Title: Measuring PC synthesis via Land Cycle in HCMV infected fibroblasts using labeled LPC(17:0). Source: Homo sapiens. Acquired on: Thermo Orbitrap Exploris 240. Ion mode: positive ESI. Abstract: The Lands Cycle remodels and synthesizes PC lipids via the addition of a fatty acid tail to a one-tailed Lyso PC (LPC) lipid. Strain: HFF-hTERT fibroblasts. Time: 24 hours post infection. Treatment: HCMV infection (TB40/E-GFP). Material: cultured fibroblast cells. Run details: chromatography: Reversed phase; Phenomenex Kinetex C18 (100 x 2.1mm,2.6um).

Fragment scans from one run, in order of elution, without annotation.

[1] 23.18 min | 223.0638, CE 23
strong (>30%): 202.078 223.063
medium (5-30%): 50.999 180.175

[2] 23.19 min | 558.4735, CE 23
strong (>30%): 202.078
medium (5-30%): 252.734 324.030 385.043 460.362

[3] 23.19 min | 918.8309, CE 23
strong (>30%): 202.078 325.113
medium (5-30%): 181.961 257.231 342.313 668.646 836.089

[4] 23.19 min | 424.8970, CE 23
strong (>30%): 202.078
medium (5-30%): 52.010 96.906 117.896 118.131 175.994 276.883 356.849

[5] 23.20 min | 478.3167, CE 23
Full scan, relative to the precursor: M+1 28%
strong (>30%): 202.078
medium (5-30%): 82.887 112.936 146.125 186.897 210.000 258.008 432.841

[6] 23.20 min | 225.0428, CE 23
strong (>30%): 202.078 225.043
medium (5-30%): 70.881 109.033 171.862 180.023 220.918

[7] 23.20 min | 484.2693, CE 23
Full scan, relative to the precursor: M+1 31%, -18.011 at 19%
strong (>30%): 202.078
medium (5-30%): 59.028 203.083 258.158 356.276 369.390 456.879

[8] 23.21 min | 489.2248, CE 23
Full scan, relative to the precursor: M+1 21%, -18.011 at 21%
strong (>30%): 202.078 489.225
medium (5-30%): 77.996 96.994 203.086 226.820 289.847 307.769 312.093
weak (<5%): 127.095 167.146

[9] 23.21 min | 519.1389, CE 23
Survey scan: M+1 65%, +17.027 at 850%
strong (>30%): 58.010 133.844 202.078 256.271 289.143 383.700 384.821 384.850

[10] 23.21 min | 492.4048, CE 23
strong (>30%): 202.078
medium (5-30%): 91.873 130.081 133.168 133.840 159.148 195.894 408.742

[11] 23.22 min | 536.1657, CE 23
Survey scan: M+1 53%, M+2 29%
strong (>30%): 202.078 281.051 299.062 415.037 503.107
medium (5-30%): 182.073 272.114 324.078 369.864 438.725

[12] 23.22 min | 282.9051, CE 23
strong (>30%): 202.078
medium (5-30%): 56.948 64.954 123.097 135.895 166.121 203.085 235.785

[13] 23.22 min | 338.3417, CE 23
strong (>30%): 202.078 338.342
medium (5-30%): 50.147 60.657 69.932 89.559 91.293 109.771 272.440

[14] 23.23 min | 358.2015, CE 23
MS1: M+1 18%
strong (>30%): 202.077
medium (5-30%): 51.946 175.930 338.375

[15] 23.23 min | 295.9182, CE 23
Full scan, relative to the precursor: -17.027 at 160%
strong (>30%): 202.078
medium (5-30%): 50.045 53.930 75.936 142.035 159.173 256.229

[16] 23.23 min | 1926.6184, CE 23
strong (>30%): 202.078
medium (5-30%): 166.945 178.251 215.125 238.618 324.074 568.583 1044.113 1087.309 1753.955

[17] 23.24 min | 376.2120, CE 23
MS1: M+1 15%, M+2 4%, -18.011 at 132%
strong (>30%): 202.077
medium (5-30%): 123.904 129.961 194.211 203.083 289.718 372.914

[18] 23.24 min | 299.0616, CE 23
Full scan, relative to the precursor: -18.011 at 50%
strong (>30%): 202.078 299.062
medium (5-30%): 114.052 134.051 212.994

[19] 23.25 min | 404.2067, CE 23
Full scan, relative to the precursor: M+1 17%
strong (>30%): 202.078
medium (5-30%): 62.073 108.886 140.964 144.832 214.129 391.080

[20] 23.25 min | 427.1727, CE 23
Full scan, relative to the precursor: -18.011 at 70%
strong (>30%): 202.078 427.173
medium (5-30%): 77.873 94.124 174.897 216.977 227.125 230.982 328.201 339.887 413.127 413.167

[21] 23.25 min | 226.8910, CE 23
strong (>30%): 202.077 226.891
medium (5-30%): 90.977 93.042

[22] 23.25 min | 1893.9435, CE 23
strong (>30%): 202.078 849.612 1050.325
medium (5-30%): 197.836 203.083 242.065 375.645 402.410 826.425 994.661 1017.106 1870.678

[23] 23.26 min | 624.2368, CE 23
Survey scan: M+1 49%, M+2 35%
strong (>30%): 202.077
medium (5-30%): 73.933 76.940 86.049 155.837 239.093 258.125 296.087 346.123

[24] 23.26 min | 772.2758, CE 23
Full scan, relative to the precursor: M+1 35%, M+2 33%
strong (>30%): 80.948 107.967 202.078 369.124
medium (5-30%): 399.458 647.573

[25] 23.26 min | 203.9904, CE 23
strong (>30%): 202.077 203.991
medium (5-30%): 72.049 84.101 130.013 145.137 149.017

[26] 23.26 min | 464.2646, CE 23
strong (>30%): 202.078
medium (5-30%): 55.378 59.639 80.040 85.263 96.350 97.732 122.979 230.511

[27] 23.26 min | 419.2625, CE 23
strong (>30%): 202.078
medium (5-30%): 54.052 199.233 211.037 214.952 282.906 408.246

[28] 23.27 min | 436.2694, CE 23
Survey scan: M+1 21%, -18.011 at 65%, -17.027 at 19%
strong (>30%): 202.078 203.083
medium (5-30%): 115.948 172.163 340.815 399.089

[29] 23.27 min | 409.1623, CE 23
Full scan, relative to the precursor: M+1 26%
strong (>30%): 202.078 409.162
medium (5-30%): 133.096 218.996 245.122 246.278 256.041 338.931 341.105 389.814

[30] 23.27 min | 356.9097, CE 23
strong (>30%): 202.078
medium (5-30%): 188.846 191.863 215.213 240.941 244.099 269.852 287.008

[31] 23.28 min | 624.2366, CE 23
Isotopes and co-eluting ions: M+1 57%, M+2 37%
strong (>30%): 202.078
medium (5-30%): 144.951 228.895 459.764

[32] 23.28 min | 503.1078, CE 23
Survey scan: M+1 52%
strong (>30%): 149.045 202.078 281.050 299.062 359.027 415.037
medium (5-30%): 75.054 76.014 112.933 167.056 203.085 258.849

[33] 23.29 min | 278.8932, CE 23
strong (>30%): 202.078
medium (5-30%): 80.947 94.978 125.039 147.062

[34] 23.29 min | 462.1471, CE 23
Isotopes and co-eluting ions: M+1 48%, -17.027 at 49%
strong (>30%): 202.077
medium (5-30%): 127.119 174.831 178.845 203.081 260.138 346.904 405.265 437.854

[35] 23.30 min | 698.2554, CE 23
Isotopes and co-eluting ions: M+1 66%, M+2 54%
strong (>30%): 202.078 221.085 239.095 295.103 369.122
medium (5-30%): 107.967 134.029 144.858 182.031 205.155 214.904 264.151 274.133 299.061 418.883

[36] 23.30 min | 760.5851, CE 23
strong (>30%): 184.073 202.078 299.062 301.059 431.087 505.103
medium (5-30%): 107.967 149.045 167.055 221.085 239.095 281.052 300.061 355.070 356.071 357.069 359.028 360.030 361.028 415.034 416.036 417.034 429.089 430.089 503.106 504.107 506.105 760.586

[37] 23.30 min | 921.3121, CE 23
strong (>30%): 202.078
medium (5-30%): 211.226 294.868 576.552 812.395

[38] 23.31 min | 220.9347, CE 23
strong (>30%): 90.977 202.078

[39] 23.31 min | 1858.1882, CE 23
strong (>30%): 202.078
medium (5-30%): 166.326 177.709 181.211 183.324 266.497 591.878 864.426 874.848 899.904 1551.674 1622.998

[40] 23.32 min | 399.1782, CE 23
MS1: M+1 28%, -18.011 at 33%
strong (>30%): 399.178
medium (5-30%): 202.077
weak (<5%): 123.077 188.894 262.899 395.460

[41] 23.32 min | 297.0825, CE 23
strong (>30%): 202.078
medium (5-30%): 55.750 55.846 58.592 64.307 73.175 76.517 80.873 82.732 89.243 89.583 98.224 101.554 123.321 148.367 193.378

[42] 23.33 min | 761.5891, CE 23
strong (>30%): 184.073 202.077 283.048 299.062 300.063 301.060 431.088 506.105
medium (5-30%): 281.051 286.120 293.345 357.069 361.027 417.033 503.106 504.107 505.108 740.348

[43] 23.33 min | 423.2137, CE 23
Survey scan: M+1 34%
strong (>30%): 202.078 423.214
medium (5-30%): 59.982 79.939 136.008 308.382 333.414

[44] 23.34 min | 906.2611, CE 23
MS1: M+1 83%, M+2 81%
strong (>30%): 156.106 202.078 355.070 429.088 782.404 827.047 839.708
medium (5-30%): 155.170 232.010 666.377

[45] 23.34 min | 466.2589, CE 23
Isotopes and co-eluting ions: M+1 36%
strong (>30%): 202.078
medium (5-30%): 52.942 119.859 266.031 304.229 313.158 389.320

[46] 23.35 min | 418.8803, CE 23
strong (>30%): 202.078 350.893
medium (5-30%): 52.045 58.048 122.908 169.979

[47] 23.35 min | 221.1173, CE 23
strong (>30%): 90.977 221.117
medium (5-30%): 149.001 168.158 193.123 202.077

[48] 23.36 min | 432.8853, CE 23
strong (>30%): 202.078
medium (5-30%): 59.483 62.046 62.458 69.414 135.732 174.677

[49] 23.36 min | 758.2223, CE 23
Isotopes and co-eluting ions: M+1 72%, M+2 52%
strong (>30%): 299.062 355.070 415.036 429.088 503.107
medium (5-30%): 107.967 149.045 167.056 202.078 221.085 225.043 239.095 281.051 295.104 359.029 758.220
weak (<5%): 90.072 102.117 208.024 223.805 236.770 247.176 341.019 341.391 344.980 394.162 515.001 678.470

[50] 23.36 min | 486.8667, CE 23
strong (>30%): 202.077
medium (5-30%): 53.049 178.148 192.800 202.141 290.770 385.454

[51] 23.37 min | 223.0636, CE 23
strong (>30%): 202.078 223.064
medium (5-30%): 69.978 149.943 203.081
